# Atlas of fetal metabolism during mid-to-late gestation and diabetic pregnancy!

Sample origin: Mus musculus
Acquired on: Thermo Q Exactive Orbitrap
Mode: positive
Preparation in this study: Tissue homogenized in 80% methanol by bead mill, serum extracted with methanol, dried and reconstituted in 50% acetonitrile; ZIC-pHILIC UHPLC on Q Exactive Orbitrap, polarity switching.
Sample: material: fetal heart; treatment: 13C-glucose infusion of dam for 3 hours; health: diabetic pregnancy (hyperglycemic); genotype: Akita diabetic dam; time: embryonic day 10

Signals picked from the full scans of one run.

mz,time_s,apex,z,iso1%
123.0409,391,5.5e4,-,-
240.1087,391,3.3e4,-,-
432.2394,391,2.9e4,-,-
224.0924,391,2.8e4,-,-
277.2000,391,2.2e4,-,-
139.0184,394,6.9e4,-,-
212.1270,394,6.6e4,-,-
181.0087,394,3.0e4,-,-
276.1451,394,2.9e4,-,-
341.1562,398,1.5e5,-,-
221.0191,398,6.8e4,-,-
368.1327,398,3.3e4,-,-
157.0866,398,3.1e4,-,-
606.2557,398,2.7e4,-,-
320.1115,398,2.7e4,-,-
232.1186,398,2.1e4,-,-
74.0974,398,2.0e4,-,-
124.0877,401,1.2e5,-,-
192.1237,401,1.0e5,-,-
269.0404,401,9.1e4,-,-
164.0673,401,4.5e4,-,-
302.1005,401,3.7e4,-,-
199.0833,401,3.4e4,-,-
100.0765,401,3.1e4,-,-
81.0179,401,2.0e4,-,-
136.0623,401,1.8e4,-,-
495.2234,404,2.0e5,1,24
315.1591,404,1.3e5,-,-
185.0564,404,7.2e4,-,-
517.2051,404,5.9e4,-,-
204.0987,404,5.8e4,-,-
262.1296,404,4.9e4,-,-
210.0767,404,3.5e4,-,-
738.2630,404,3.3e4,-,-
810.1349,404,3.3e4,-,-
89.0718,404,3.0e4,-,-
344.0916,404,2.9e4,-,-
334.1408,404,2.6e4,-,-
352.1024,404,2.6e4,-,-
195.1233,404,2.6e4,-,-
655.3364,404,2.6e4,-,-
128.0572,404,2.2e4,-,-
89.0354,404,2.2e4,-,-
291.0219,404,1.9e4,-,-
286.1156,407,1.2e5,-,-
284.1982,407,9.2e4,-,-
410.0907,407,7.3e4,-,-
718.0232,407,6.1e4,-,-
403.1332,407,5.6e4,-,-
716.0264,407,5.5e4,-,-
309.0428,407,5.5e4,-,-
211.0891,407,5.4e4,-,-
720.0213,407,4.9e4,-,-
259.0934,407,4.7e4,-,-
362.1120,407,3.9e4,-,-
284.1736,407,3.8e4,-,-
328.1073,407,3.7e4,-,-
757.0180,407,3.4e4,-,-
230.1147,407,3.3e4,-,-
176.1288,407,3.2e4,-,-
213.0166,407,2.9e4,-,-
379.1656,407,2.7e4,-,-
330.1304,407,2.6e4,-,-
318.9391,407,2.5e4,-,-
292.0362,407,2.4e4,-,-
430.1269,407,1.9e4,-,-
349.1185,410,2.0e5,1,17
313.9838,410,1.7e5,1,14
216.0639,410,1.5e5,-,-
408.1448,410,1.4e5,-,-
289.0493,410,1.2e5,-,-
266.1242,410,1.2e5,-,-
220.1185,410,1.1e5,-,-
71.0330,410,1.0e5,-,-
212.0693,410,9.7e4,-,-
466.0863,410,9.5e4,-,-
413.0983,410,8.5e4,-,-
264.1085,410,8.3e4,-,-
203.0921,410,8.3e4,-,-
129.0412,410,7.0e4,-,-
268.1035,410,6.2e4,-,-
167.0709,410,4.9e4,-,-
212.0521,410,4.7e4,-,-
307.0602,410,4.6e4,-,-
206.1338,410,4.6e4,-,-
290.1715,410,4.5e4,-,-
400.1181,410,4.4e4,-,-
192.0872,410,4.1e4,-,-
290.2094,410,3.9e4,-,-
117.0667,410,3.7e4,-,-
230.0430,410,3.2e4,-,-
244.1187,410,3.2e4,-,-
194.0104,410,3.1e4,-,-
196.0818,410,3.1e4,-,-
169.0744,410,3.1e4,-,-
360.1407,410,3.0e4,-,-
329.0061,410,2.3e4,-,-
209.9881,410,2.0e4,-,-
284.1477,413,2.4e5,1,18
387.1122,413,2.1e5,-,-
284.2611,413,2.0e5,-,-
148.0973,413,1.9e5,-,-
284.0099,413,1.7e5,1,20
304.0871,413,1.6e5,-,-
189.1071,413,1.6e5,-,-
212.1298,413,1.5e5,-,-
284.1557,413,1.4e5,-,-
147.0656,413,1.3e5,-,-
322.1077,413,1.1e5,-,-
394.1289,413,1.0e5,-,-
256.1662,413,9.9e4,-,-
212.1783,413,9.8e4,-,-
129.0552,413,9.4e4,-,-
201.0165,413,9.1e4,-,-
284.0021,413,8.3e4,-,-
309.1354,413,7.8e4,-,-
332.0760,413,5.8e4,-,-
164.0923,413,5.5e4,-,-
380.0978,413,4.3e4,-,-
356.0918,413,4.3e4,-,-
124.8979,413,4.2e4,-,-
312.9876,413,3.9e4,-,-
381.1512,413,3.8e4,-,-
80.9487,413,3.6e4,-,-
246.0980,413,3.4e4,-,-
222.0979,413,3.4e4,-,-
190.0829,413,2.9e4,-,-
206.0675,413,2.7e4,-,-
876.0719,413,2.6e4,-,-
183.0417,413,2.4e4,-,-
201.0526,413,2.3e4,-,-
288.1391,417,3.1e5,-,-
165.0764,417,2.7e5,-,-
210.0979,417,2.6e5,1,18
338.0509,417,1.8e5,-,-
707.0774,417,1.8e5,-,-
212.0850,417,1.7e5,-,-
340.0480,417,1.6e5,-,-
181.0339,417,1.4e5,-,-
284.2645,417,1.4e5,-,-
212.0875,417,1.3e5,-,-
336.0541,417,1.3e5,-,-
721.0567,417,1.2e5,-,-
213.0951,417,1.2e5,-,-
102.1285,417,1.0e5,-,-
177.0441,417,1.0e5,-,-
446.0548,417,9.2e4,-,-
499.0578,417,8.6e4,-,-
79.2294,417,8.3e4,-,-
342.0451,417,8.1e4,-,-
444.0577,417,7.8e4,-,-
79.0075,417,7.6e4,-,-
79.4513,417,7.2e4,-,-
212.0571,417,6.9e4,-,-
448.0519,417,6.5e4,-,-
501.0543,417,6.5e4,-,-
179.0410,417,6.4e4,-,-
226.1097,417,6.2e4,-,-
552.0623,417,6.1e4,-,-
384.1508,417,6.1e4,-,-
248.1133,417,6.0e4,-,-
285.0475,417,5.9e4,-,-
186.0971,417,5.7e4,-,-
497.0606,417,5.6e4,-,-
276.1922,417,5.3e4,-,-
553.0603,417,5.0e4,-,-
175.0607,417,4.8e4,-,-
111.0448,417,4.7e4,-,-
607.0593,417,4.6e4,-,-
236.0067,417,4.5e4,-,-
208.0824,417,4.5e4,-,-
873.0767,417,4.3e4,-,-
551.0631,417,4.1e4,-,-
283.0509,417,4.0e4,-,-
442.0605,417,3.9e4,-,-
206.1031,417,3.8e4,-,-
391.1183,417,3.6e4,-,-
168.9612,417,2.5e4,-,-
164.0299,420,2.9e5,-,-
181.0906,420,2.8e5,-,-
145.0500,420,2.6e5,-,-
186.1074,420,2.3e5,-,-
255.1187,420,2.2e5,1,16
310.1140,420,2.2e5,-,-
162.0766,420,2.1e5,-,-
223.0820,420,2.0e5,-,-
308.0919,420,1.5e5,-,-
274.0919,420,1.4e5,-,-
301.0755,420,1.3e5,-,-
302.1451,420,1.2e5,-,-
178.0716,420,1.1e5,-,-
240.1194,420,9.8e4,-,-
182.0943,420,9.5e4,-,-
127.0396,420,9.2e4,-,-
292.1032,420,9.2e4,-,-
218.0454,420,8.7e4,-,-
284.0994,420,8.7e4,-,-
284.1657,420,8.4e4,-,-
144.0660,420,8.3e4,-,-
554.0577,420,8.1e4,-,-
